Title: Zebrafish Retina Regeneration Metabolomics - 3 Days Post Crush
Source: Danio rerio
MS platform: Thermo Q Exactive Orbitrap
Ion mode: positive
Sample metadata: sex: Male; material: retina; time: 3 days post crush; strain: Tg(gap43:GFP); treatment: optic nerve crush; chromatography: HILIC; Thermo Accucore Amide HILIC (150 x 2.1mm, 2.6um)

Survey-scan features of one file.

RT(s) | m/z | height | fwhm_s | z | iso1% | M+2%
9 | 136.112 | 3.5e6 | 5 | - | - | -
12 | 114.092 | 9.6e6 | 5 | - | - | -
17 | 130.159 | 4.6e6 | 12 | - | - | -
18 | 122.097 | 4.7e7 | 14 | - | - | -
18 | 114.092 | 9.6e6 | 10 | - | - | -
24 | 122.097 | 4.6e7 | 6 | - | - | -
26 | 114.092 | 9.4e6 | 5 | - | - | -
28 | 108.081 | 5.0e6 | 7 | - | - | -
29 | 108.081 | 4.6e6 | 3 | - | - | -
33 | 114.092 | 9.7e6 | 5 | - | - | -
34 | 122.097 | 4.7e7 | 12 | - | - | -
38 | 108.081 | 5.9e6 | 10 | - | - | -
38 | 136.112 | 4.7e6 | 17 | - | - | -
39 | 122.097 | 6.4e7 | 8 | - | - | -
39 | 399.250 | 3.3e7 | 4 | 1 | 19 | -
39 | 250.118 | 2.3e7 | 3 | 1 | 13 | -
39 | 114.092 | 1.3e7 | 15 | - | - | -
39 | 149.023 | 5.4e6 | 4 | 1 | 9 | -
39 | 170.056 | 3.6e6 | 3 | - | - | -
39 | 219.195 | 3.3e6 | 4 | - | - | -
40 | 166.086 | 4.1e9 | 4 | 1 | 10 | -
40 | 138.055 | 7.5e7 | 4 | - | - | -
40 | 393.285 | 5.3e7 | 4 | 1 | 22 | 3
40 | 376.259 | 3.0e7 | 4 | 1 | 23 | -
40 | 217.107 | 1.8e7 | 4 | 1 | 17 | -
40 | 93.057 | 1.5e7 | 4 | - | - | -
40 | 167.083 | 1.3e7 | 4 | 1 | 12 | -
40 | 207.113 | 8.5e6 | 5 | 1 | 11 | -
40 | 541.338 | 7.7e6 | 3 | 1 | 37 | -
40 | 167.092 | 6.0e6 | 4 | - | - | -
40 | 245.110 | 4.1e6 | 4 | - | - | -
40 | 159.065 | 3.6e6 | 5 | - | - | -
40 | 236.113 | 3.1e6 | 5 | - | - | -
41 | 208.097 | 6.2e8 | 5 | 1 | 12 | 1
41 | 162.055 | 2.0e8 | 5 | - | - | -
41 | 373.175 | 4.6e7 | 3 | 1 | 21 | -
41 | 225.123 | 4.3e7 | 4 | 1 | 13 | -
41 | 180.065 | 2.7e7 | 4 | 1 | 9 | -
41 | 285.123 | 2.4e7 | 5 | 1 | 18 | -
41 | 219.095 | 7.7e6 | 5 | - | - | -
41 | 277.201 | 4.8e6 | 6 | - | - | -
41 | 253.154 | 4.5e6 | 5 | 1 | 13 | -
41 | 230.079 | 4.3e6 | 3 | - | - | -
41 | 171.138 | 4.2e6 | 5 | - | - | -
41 | 152.071 | 4.2e6 | 4 | - | - | -
41 | 119.085 | 3.9e6 | 5 | 1 | 16 | -
43 | 205.079 | 3.6e8 | 4 | 1 | 12 | -
43 | 415.211 | 3.7e7 | 4 | 1 | 27 | 3
43 | 432.238 | 1.2e7 | 4 | - | - | -
43 | 194.081 | 7.2e6 | 5 | 1 | 10 | -
43 | 299.121 | 6.7e6 | 4 | 1 | 20 | -
43 | 437.193 | 3.9e6 | 4 | - | - | -
43 | 234.133 | 3.6e6 | 7 | 1 | 11 | -
44 | 220.097 | 5.9e7 | 5 | 1 | 12 | -
44 | 163.133 | 2.5e7 | 4 | - | - | -
44 | 207.159 | 6.3e6 | 3 | - | - | -
44 | 107.071 | 4.0e6 | 4 | - | - | -
45 | 166.086 | 1.1e9 | 4 | - | - | -
45 | 179.064 | 2.5e7 | 5 | - | - | -
45 | 149.117 | 4.1e6 | 4 | - | - | -
46 | 135.102 | 4.3e7 | 4 | 1 | 6 | -
46 | 211.110 | 1.8e7 | 4 | - | - | -
46 | 89.060 | 4.7e6 | 6 | - | - | -
46 | 117.091 | 4.2e6 | 5 | - | - | -
46 | 73.065 | 3.6e6 | 5 | - | - | -
46 | 136.112 | 3.4e6 | 6 | - | - | -
46 | 231.093 | 3.3e6 | 4 | - | - | -
47 | 165.048 | 1.3e8 | 3 | 1 | 8 | 4
48 | 198.098 | 2.0e9 | 6 | 1 | 1 | -
48 | 199.101 | 1.1e8 | 6 | 1 | 1 | -
48 | 197.094 | 5.3e7 | 6 | - | - | -
48 | 226.180 | 3.3e7 | 4 | 1 | 13 | -
48 | 199.095 | 2.8e7 | 6 | 1 | 3 | -
48 | 244.191 | 2.2e7 | 4 | 1 | 13 | -
48 | 166.051 | 5.6e6 | 6 | - | - | -
49 | 145.051 | 4.9e7 | 5 | - | - | -
49 | 146.043 | 3.2e7 | 5 | - | - | -
49 | 266.172 | 6.3e6 | 4 | - | - | -
49 | 144.051 | 5.1e6 | 5 | - | - | -
49 | 144.045 | 3.5e6 | 6 | - | - | -
50 | 121.068 | 1.2e7 | 6 | 1 | 7 | -
50 | 198.093 | 9.0e6 | 6 | - | - | -
50 | 212.164 | 6.5e6 | 4 | - | - | -
50 | 230.175 | 3.5e6 | 6 | - | - | -
50 | 198.091 | 3.3e6 | 8 | - | - | -
51 | 138.055 | 1.3e8 | 4 | 1 | 7 | -
51 | 173.107 | 1.4e7 | 6 | 1 | 13 | -
52 | 188.074 | 3.8e7 | 5 | 1 | 8 | 4
52 | 105.037 | 4.8e6 | 5 | - | - | -
52 | 198.149 | 3.6e6 | 4 | - | - | -
54 | 235.117 | 7.0e6 | 3 | - | - | -
54 | 257.099 | 6.5e6 | 4 | - | - | -
54 | 149.071 | 6.1e6 | 4 | 1 | 7 | -
55 | 180.065 | 8.1e7 | 4 | 1 | 9 | -
56 | 170.117 | 1.9e7 | 4 | - | - | -
56 | 231.127 | 1.0e7 | 7 | 1 | 6 | -
56 | 100.076 | 6.1e6 | 10 | - | - | -
57 | 122.097 | 7.1e7 | 5 | 1 | 10 | -
57 | 150.128 | 6.7e6 | 9 | 1 | 11 | -
57 | 84.081 | 4.5e6 | 5 | - | - | -
58 | 123.055 | 1.7e9 | 3 | - | - | -
58 | 133.076 | 1.1e8 | 5 | 1 | 15 | 4
58 | 195.123 | 9.2e7 | 3 | 1 | 8 | -
58 | 239.149 | 8.1e7 | 3 | 1 | 11 | -
58 | 300.201 | 4.0e7 | 3 | 1 | 11 | -
58 | 256.175 | 1.6e7 | 3 | 1 | 9 | -
58 | 150.055 | 1.4e7 | 6 | - | - | -
58 | 298.097 | 1.3e7 | 3 | 1 | 14 | -
58 | 430.243 | 8.7e6 | 3 | 1 | 25 | -
58 | 182.081 | 4.8e6 | 5 | - | - | -
58 | 202.123 | 3.4e6 | 3 | - | - | -
58 | 125.060 | 3.2e6 | 4 | - | - | -
59 | 122.097 | 8.2e7 | 5 | 1 | 9 | -
59 | 151.096 | 3.1e7 | 4 | 1 | 6 | -
59 | 283.175 | 2.7e7 | 3 | - | - | -
59 | 344.228 | 2.4e7 | 4 | 1 | 17 | -
59 | 130.159 | 1.6e7 | 17 | 1 | 9 | -
59 | 118.086 | 1.5e7 | 4 | - | - | -
59 | 388.254 | 8.3e6 | 3 | - | - | -
59 | 84.081 | 8.0e6 | 3 | 1 | 5 | -
59 | 136.112 | 7.2e6 | 6 | 1 | 10 | -
59 | 108.081 | 5.5e6 | 18 | - | - | -
59 | 327.201 | 5.0e6 | 3 | - | - | -
59 | 164.143 | 4.8e6 | 5 | 1 | 13 | -
59 | 204.069 | 4.0e6 | 3 | - | - | -
59 | 168.123 | 3.4e6 | 4 | - | - | -
60 | 250.093 | 1.7e7 | 4 | - | - | -
60 | 144.982 | 5.9e6 | 8 | 1 | 4 | 46
60 | 432.280 | 3.8e6 | 4 | - | - | -
62 | 79.022 | 2.3e9 | 4 | 1 | 0 | 4
63 | 79.022 | 2.1e9 | 4 | 1 | 0 | 5
63 | 80.021 | 1.9e7 | 5 | 1 | 3 | 10
63 | 159.031 | 7.7e6 | 5 | 1 | 3 | -
64 | 80.025 | 4.5e7 | 9 | 1 | 10 | 4
68 | 79.022 | 1.3e9 | 5 | - | - | -
68 | 287.150 | 5.9e8 | 20 | 1 | 16 | 1
68 | 288.147 | 9.0e6 | 18 | 1 | 13 | 4
68 | 122.071 | 4.7e6 | 7 | 1 | 8 | -
68 | 81.045 | 4.2e6 | 10 | - | - | -
70 | 198.098 | 8.7e6 | 35 | - | - | -
70 | 287.158 | 3.9e6 | 20 | 1 | 15 | 13
71 | 79.022 | 1.0e9 | 6 | 1 | 0 | -
73 | 122.071 | 4.1e6 | 10 | - | - | -
74 | 122.097 | 1.3e7 | 8 | - | - | -
75 | 79.022 | 9.0e8 | 9 | 1 | 0 | -
75 | 123.055 | 2.5e7 | 8 | - | - | -
76 | 81.045 | 3.5e6 | 29 | 1 | 7 | -
78 | 168.065 | 4.0e6 | 6 | - | - | -
80 | 79.022 | 6.8e8 | 8 | 1 | 0 | 5
81 | 80.025 | 1.5e7 | 8 | - | - | -
82 | 122.097 | 1.6e7 | 8 | - | - | -
82 | 150.055 | 4.2e6 | 8 | - | - | -
85 | 79.022 | 6.9e8 | 7 | - | - | -
85 | 114.092 | 7.3e6 | 15 | - | - | -
86 | 122.097 | 3.0e7 | 10 | - | - | -
88 | 123.055 | 1.1e7 | 17 | - | - | -
89 | 79.022 | 4.7e8 | 4 | 1 | 2 | -
91 | 122.097 | 3.4e7 | 14 | - | - | -
92 | 168.065 | 8.0e6 | 26 | 1 | 9 | -
93 | 79.022 | 3.9e8 | 6 | - | - | -
93 | 150.055 | 5.5e6 | 15 | - | - | -
96 | 79.022 | 3.4e8 | 5 | - | - | -
96 | 114.092 | 7.3e6 | 6 | - | - | -
96 | 217.107 | 4.3e6 | 4 | - | - | -
100 | 79.022 | 2.7e8 | 6 | - | - | -
101 | 114.092 | 7.5e6 | 8 | - | - | -
105 | 79.022 | 2.5e8 | 12 | 1 | 2 | -
110 | 217.107 | 4.6e6 | 15 | - | - | -
113 | 79.022 | 1.9e8 | 3 | - | - | -
116 | 79.022 | 1.8e8 | 5 | - | - | -
116 | 123.055 | 1.1e7 | 16 | - | - | -
116 | 215.070 | 7.2e6 | 7 | 1 | 6 | 1
116 | 193.088 | 6.4e6 | 12 | 1 | 6 | -
116 | 210.114 | 5.7e6 | 12 | 1 | 7 | 2
120 | 122.097 | 4.0e7 | 28 | - | - | -
121 | 114.092 | 8.4e6 | 19 | - | - | -
122 | 79.022 | 1.5e8 | 4 | - | - | -
122 | 122.097 | 4.0e7 | 4 | - | - | -
122 | 217.107 | 5.4e6 | 13 | - | - | -
124 | 79.022 | 1.6e8 | 4 | - | - | -
127 | 217.107 | 5.0e6 | 4 | - | - | -
128 | 136.062 | 9.4e7 | 7 | - | - | -
128 | 316.212 | 7.2e6 | 42 | 1 | 16 | 1
129 | 79.022 | 1.4e8 | 10 | - | - | -
130 | 220.118 | 1.8e7 | 5 | - | - | -
134 | 136.112 | 9.6e6 | 16 | - | - | -
135 | 122.097 | 2.1e7 | 6 | - | - | -
137 | 136.062 | 9.5e7 | 4 | - | - | -
141 | 114.092 | 8.9e6 | 35 | - | - | -
142 | 136.062 | 9.9e7 | 7 | - | - | -
142 | 119.086 | 4.6e6 | 26 | 1 | 11 | -
143 | 220.118 | 7.7e7 | 19 | 1 | 0 | 1
144 | 221.121 | 7.6e6 | 19 | 1 | 4 | -
144 | 217.107 | 5.9e6 | 17 | - | - | -
146 | 242.100 | 1.1e7 | 21 | 1 | 9 | -
146 | 114.092 | 9.0e6 | 5 | - | - | -
146 | 248.222 | 5.7e6 | 24 | 1 | 14 | 1
147 | 295.122 | 3.6e6 | 22 | 1 | 14 | 5
147 | 135.102 | 3.5e6 | 188 | 1 | 7 | 6
148 | 122.097 | 3.4e7 | 7 | - | - | -
149 | 136.062 | 1.0e8 | 3 | - | - | -
150 | 79.022 | 1.0e7 | 4 | - | - | -
151 | 217.107 | 6.3e6 | 12 | - | - | -
153 | 137.046 | 1.4e7 | 3 | - | - | -
153 | 79.022 | 9.5e6 | 7 | - | - | -
155 | 147.092 | 6.6e6 | 25 | 1 | 10 | -
156 | 136.062 | 1.2e8 | 13 | 1 | 5 | -
158 | 137.046 | 1.4e8 | 7 | - | - | -
158 | 136.062 | 1.2e8 | 9 | - | - | -
159 | 272.100 | 4.7e6 | 13 | - | - | -
160 | 144.982 | 4.9e6 | 94 | - | - | -
162 | 217.107 | 5.9e6 | 6 | - | - | -
163 | 122.097 | 5.9e7 | 5 | - | - | -
164 | 159.028 | 1.4e7 | 8 | - | - | -
164 | 84.081 | 3.2e6 | 42 | - | - | -
165 | 130.159 | 8.8e6 | 37 | - | - | -
166 | 137.046 | 2.4e8 | 3 | - | - | -
167 | 114.092 | 8.5e6 | 4 | - | - | -
167 | 217.107 | 6.3e6 | 5 | - | - | -
167 | 294.100 | 3.3e6 | 32 | 1 | 13 | -
168 | 122.097 | 5.9e7 | 4 | - | - | -
168 | 136.062 | 4.0e7 | 12 | 1 | 4 | 1
170 | 312.111 | 4.1e6 | 32 | 1 | 13 | -
170 | 269.101 | 3.8e6 | 22 | 1 | 10 | -
171 | 268.104 | 2.1e8 | 24 | 1 | 11 | 1
171 | 404.142 | 1.0e7 | 20 | 1 | 17 | -
171 | 130.159 | 9.0e6 | 6 | - | - | -
171 | 108.081 | 5.6e6 | 87 | - | - | -
172 | 137.046 | 3.4e8 | 5 | - | - | -
174 | 217.107 | 5.9e6 | 9 | - | - | -
175 | 137.046 | 4.1e8 | 5 | - | - | -
175 | 122.097 | 7.0e7 | 18 | 1 | 8 | -
175 | 150.128 | 4.7e6 | 61 | - | - | -
178 | 130.159 | 1.1e7 | 19 | 1 | 8 | -
179 | 137.046 | 4.5e8 | 4 | 1 | 0 | -
179 | 102.128 | 3.3e7 | 3 | - | - | -
179 | 138.049 | 2.4e7 | 23 | 1 | 2 | -
179 | 114.092 | 8.2e6 | 38 | - | - | -
179 | 119.086 | 3.5e6 | 7 | 1 | 11 | 5
179 | 164.143 | 3.1e6 | 57 | 1 | 13 | -
180 | 273.084 | 1.5e7 | 16 | 1 | 11 | -
180 | 136.112 | 1.3e7 | 18 | 1 | 9 | 1
180 | 138.043 | 6.7e6 | 22 | 1 | 7 | -
181 | 159.028 | 3.2e7 | 26 | 1 | 6 | -
181 | 295.066 | 9.7e6 | 20 | 1 | 12 | -
181 | 248.222 | 4.8e6 | 10 | 1 | 16 | -
181 | 287.150 | 4.4e6 | 7 | 1 | 15 | -
181 | 137.048 | 3.3e6 | 7 | 1 | 14 | 18
182 | 102.128 | 1.6e8 | 4 | - | - | -
183 | 166.072 | 6.0e6 | 6 | - | - | -
185 | 137.046 | 4.4e8 | 10 | - | - | -
185 | 102.128 | 3.1e8 | 5 | 1 | 8 | -
185 | 74.097 | 3.6e6 | 71 | - | - | -
186 | 102.128 | 3.5e8 | 4 | 1 | 7 | -
187 | 122.097 | 6.3e7 | 19 | - | - | -
187 | 166.072 | 2.0e7 | 4 | - | - | -
188 | 102.128 | 4.4e8 | 4 | 1 | 6 | -
188 | 142.123 | 3.2e6 | 18 | 1 | 9 | -
189 | 146.117 | 2.4e7 | 7 | - | - | -
192 | 102.128 | 6.9e8 | 9 | 1 | 7 | -
194 | 151.075 | 2.5e7 | 3 | - | - | -
194 | 74.097 | 5.3e6 | 19 | 1 | 5 | -
194 | 102.126 | 4.6e6 | 8 | - | - | -
194 | 102.130 | 4.2e6 | 10 | - | - | -
195 | 102.130 | 3.5e6 | 9 | - | - | -
197 | 102.128 | 6.7e8 | 7 | - | - | -
198 | 116.107 | 8.9e6 | 4 | - | - | -
200 | 166.072 | 6.2e7 | 12 | 1 | 7 | -
200 | 304.140 | 5.4e6 | 12 | 1 | 18 | -
201 | 151.075 | 3.8e7 | 8 | 1 | 10 | -
201 | 168.102 | 2.2e7 | 10 | 1 | 10 | 1
201 | 287.150 | 8.4e6 | 4 | 1 | 15 | -
201 | 84.081 | 7.6e6 | 41 | - | - | -
201 | 217.107 | 5.2e6 | 16 | - | - | -
201 | 100.112 | 4.1e6 | 7 | 1 | 7 | -
202 | 120.066 | 8.4e6 | 12 | - | - | -
203 | 122.097 | 4.3e7 | 5 | - | - | -
203 | 116.107 | 1.5e7 | 7 | 1 | 7 | -
203 | 153.041 | 4.0e6 | 7 | 1 | 5 | -
204 | 259.119 | 1.5e7 | 8 | 1 | 14 | -
204 | 279.131 | 4.5e6 | 5 | 1 | 8 | -
205 | 115.070 | 2.3e7 | 3 | - | - | -
205 | 103.132 | 4.8e6 | 7 | - | - | -
205 | 114.064 | 3.1e6 | 3 | - | - | -
206 | 120.056 | 5.3e6 | 6 | 1 | 9 | -
207 | 114.068 | 4.4e6 | 12 | - | - | -
209 | 114.066 | 1.1e9 | 9 | 1 | 0 | -
209 | 227.125 | 1.2e8 | 8 | 1 | 9 | -
209 | 115.070 | 4.8e7 | 9 | 1 | 2 | 1
209 | 74.097 | 5.4e6 | 10 | - | - | -
209 | 172.119 | 3.7e6 | 9 | 1 | 8 | -
210 | 114.066 | 1.1e9 | 5 | 1 | 0 | -
210 | 136.048 | 1.3e7 | 12 | 1 | 6 | -
210 | 115.063 | 1.2e7 | 9 | 1 | 5 | -
210 | 249.107 | 4.7e6 | 7 | 1 | 10 | -
211 | 84.081 | 7.5e6 | 36 | - | - | -
213 | 168.102 | 2.3e7 | 4 | 1 | 10 | -
214 | 151.075 | 5.2e7 | 3 | 1 | 9 | -
216 | 158.154 | 4.5e6 | 6 | 1 | 12 | -
217 | 122.097 | 3.0e7 | 3 | - | - | -
218 | 120.066 | 1.1e7 | 10 | - | - | -
218 | 114.092 | 7.9e6 | 13 | - | - | -
218 | 167.093 | 4.6e6 | 7 | 1 | 7 | -
220 | 122.097 | 2.7e7 | 5 | - | - | -
222 | 217.107 | 5.4e6 | 19 | - | - | -
223 | 127.073 | 6.1e6 | 7 | 1 | 3 | -
223 | 160.133 | 4.3e6 | 3 | - | - | -
224 | 295.122 | 1.1e8 | 9 | 1 | 14 | 5
224 | 302.196 | 5.2e6 | 7 | 1 | 17 | -
224 | 115.070 | 3.1e6 | 4 | - | - | -
225 | 118.123 | 2.2e7 | 3 | 1 | 7 | -
225 | 120.066 | 1.0e7 | 3 | - | - | -
225 | 137.046 | 3.5e6 | 17 | - | - | -
226 | 246.206 | 3.2e6 | 7 | 1 | 12 | -
227 | 160.133 | 1.2e7 | 6 | 1 | 9 | -
227 | 160.076 | 7.7e6 | 5 | 1 | 10 | 2
228 | 118.123 | 2.3e7 | 4 | 1 | 7 | -
228 | 120.066 | 1.0e7 | 23 | 1 | 5 | -
229 | 122.097 | 2.1e7 | 5 | - | - | -
229 | 377.145 | 8.8e6 | 7 | 1 | 19 | 1
230 | 112.051 | 3.8e6 | 3 | - | - | -
232 | 568.339 | 1.5e7 | 7 | 1 | 32 | -
235 | 112.051 | 1.7e7 | 4 | 1 | 6 | -
235 | 114.092 | 7.8e6 | 7 | - | - | -
235 | 217.107 | 5.8e6 | 15 | - | - | -
235 | 300.198 | 3.7e6 | 12 | 2 | 33 | -
235 | 194.165 | 3.4e6 | 6 | 1 | 13 | -
236 | 202.180 | 9.1e7 | 6 | 1 | 0 | 1
236 | 203.183 | 1.1e7 | 6 | 1 | 5 | -
236 | 246.206 | 3.2e6 | 5 | 1 | 16 | -
237 | 164.093 | 1.1e8 | 6 | 1 | 0 | -
237 | 112.051 | 1.5e7 | 9 | 1 | 6 | -
237 | 165.096 | 8.6e6 | 6 | 1 | 3 | -
238 | 291.070 | 1.7e7 | 14 | 1 | 12 | 1
239 | 152.057 | 7.8e6 | 3 | - | - | -
239 | 214.134 | 6.4e6 | 6 | 1 | 14 | -
241 | 559.151 | 1.2e7 | 12 | 1 | 21 | 4
241 | 327.141 | 3.7e6 | 13 | 1 | 15 | -
241 | 166.086 | 3.2e6 | 5 | - | - | -
242 | 137.046 | 1.9e8 | 9 | 1 | 0 | -
242 | 537.169 | 1.4e7 | 10 | 1 | 21 | 3
244 | 114.092 | 7.8e6 | 15 | - | - | -
244 | 313.125 | 5.1e6 | 12 | 1 | 14 | -
245 | 137.046 | 2.0e8 | 9 | 1 | 5 | -
245 | 269.088 | 5.6e7 | 12 | 1 | 11 | 1
245 | 351.185 | 9.4e6 | 5 | 1 | 18 | 4
245 | 166.086 | 4.7e6 | 4 | 1 | 8 | -
245 | 230.121 | 4.0e6 | 5 | 1 | 14 | -
246 | 174.039 | 1.6e7 | 5 | - | - | -
246 | 307.044 | 7.5e6 | 13 | 1 | 11 | 8
246 | 245.186 | 4.2e6 | 9 | 1 | 14 | -
247 | 420.137 | 2.1e7 | 12 | 1 | 17 | 1
247 | 217.107 | 5.9e6 | 7 | - | - | -
248 | 442.119 | 1.3e7 | 10 | 1 | 15 | 2
248 | 126.066 | 8.2e6 | 4 | - | - | -
249 | 266.138 | 1.3e7 | 8 | 1 | 15 | 1
250 | 152.057 | 4.3e8 | 8 | 1 | 0 | -
250 | 174.039 | 3.3e7 | 7 | 1 | 6 | -
250 | 190.012 | 1.6e7 | 8 | 1 | 5 | 8
250 | 180.149 | 1.4e7 | 6 | 1 | 10 | -
251 | 303.106 | 4.0e7 | 7 | 1 | 11 | -
251 | 246.170 | 2.3e7 | 9 | 1 | 12 | 1
251 | 325.088 | 1.8e7 | 8 | 1 | 11 | -
251 | 627.186 | 1.1e7 | 8 | 1 | 21 | 3
251 | 153.054 | 7.7e6 | 8 | 1 | 5 | -
252 | 153.060 | 2.4e7 | 10 | 1 | 2 | -
252 | 223.108 | 4.7e6 | 5 | 1 | 10 | -
254 | 225.134 | 6.6e6 | 5 | 1 | 12 | -
254 | 211.105 | 6.4e6 | 7 | 1 | 7 | -
255 | 328.136 | 7.8e6 | 7 | 1 | 13 | -
257 | 137.046 | 5.3e7 | 9 | - | - | -
257 | 150.077 | 2.9e7 | 3 | - | - | -
260 | 150.077 | 8.1e7 | 5 | 1 | 7 | -
261 | 182.067 | 1.2e7 | 9 | 1 | 6 | 17
262 | 104.107 | 8.6e8 | 3 | 1 | 12 | -
262 | 180.051 | 1.9e7 | 5 | 1 | 6 | -
262 | 181.108 | 1.0e7 | 5 | 1 | 8 | -
262 | 198.062 | 3.1e6 | 5 | - | - | -
264 | 104.107 | 2.3e9 | 3 | 1 | 0 | -
265 | 104.107 | 2.5e9 | 5 | 1 | 0 | -
265 | 243.183 | 6.0e6 | 5 | 1 | 10 | 36
265 | 116.107 | 3.1e6 | 8 | - | - | -
267 | 105.111 | 1.4e8 | 5 | 1 | 2 | -
268 | 104.107 | 2.5e9 | 6 | 1 | 0 | -
270 | 238.093 | 1.7e7 | 7 | 1 | 10 | -
272 | 126.022 | 9.2e6 | 6 | - | - | -
272 | 168.032 | 7.5e6 | 8 | 1 | 5 | 4
273 | 105.111 | 3.3e7 | 7 | - | - | -
274 | 205.097 | 8.3e7 | 6 | 1 | 12 | 1
274 | 188.070 | 7.0e7 | 6 | 1 | 11 | 1
275 | 138.055 | 2.1e7 | 3 | - | - | -
275 | 152.057 | 8.1e6 | 12 | - | - | -
275 | 126.101 | 5.2e6 | 4 | - | - | -
275 | 198.043 | 4.3e6 | 7 | 1 | 6 | 5
277 | 166.086 | 3.0e7 | 3 | - | - | -
277 | 243.183 | 1.2e7 | 4 | 1 | 3 | -
277 | 173.110 | 8.4e6 | 3 | - | - | -
278 | 125.098 | 8.7e6 | 4 | 1 | 10 | -
278 | 217.107 | 5.0e6 | 8 | - | - | -
278 | 137.069 | 3.9e6 | 4 | - | - | -
